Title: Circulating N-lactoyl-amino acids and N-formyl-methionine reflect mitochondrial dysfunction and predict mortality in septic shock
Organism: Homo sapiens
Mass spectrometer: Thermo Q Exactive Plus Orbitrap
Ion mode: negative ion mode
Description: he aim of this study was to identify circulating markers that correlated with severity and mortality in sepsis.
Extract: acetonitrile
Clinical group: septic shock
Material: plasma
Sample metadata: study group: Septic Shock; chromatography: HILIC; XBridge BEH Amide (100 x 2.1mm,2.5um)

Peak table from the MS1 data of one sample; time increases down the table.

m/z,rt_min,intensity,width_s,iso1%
181.014,4.50,1.3e5,7,-
251.078,4.50,1.2e5,13,-
241.093,4.50,8.7e4,5,-
280.104,4.50,8.4e4,6,-
209.048,4.50,7.3e4,15,-
161.046,4.52,1.5e6,6,8
74.025,4.52,1.1e6,8,-
211.082,4.52,1.0e6,7,8
187.038,4.52,9.6e5,6,-
228.070,4.52,8.6e5,6,11
311.116,4.52,5.3e5,6,-
330.083,4.52,5.1e5,7,24
312.130,4.52,3.4e5,5,-
358.061,4.52,3.1e5,9,-
321.130,4.52,3.0e5,5,-
317.052,4.52,3.0e5,5,-
275.071,4.52,2.9e5,6,-
215.129,4.52,2.8e5,8,-
381.152,4.52,2.7e5,5,-
352.089,4.52,2.6e5,6,-
194.067,4.52,2.5e5,7,-
170.082,4.52,2.2e5,13,-
143.035,4.52,2.1e5,7,-
293.105,4.52,2.0e5,8,-
543.282,4.52,2.0e5,7,-
112.986,4.52,2.0e5,28,-
184.080,4.52,1.8e5,6,-
269.103,4.52,1.8e5,9,-
309.100,4.52,1.7e5,6,-
136.077,4.52,1.6e5,5,-
490.129,4.52,1.5e5,8,-
346.132,4.52,1.5e5,5,-
200.039,4.52,1.5e5,5,-
231.992,4.52,1.2e5,6,-
220.083,4.52,1.2e5,12,-
127.001,4.52,9.8e4,24,-
214.997,4.52,9.7e4,12,-
249.079,4.52,9.6e4,6,-
100.004,4.52,8.6e4,25,-
245.140,4.52,7.6e4,18,-
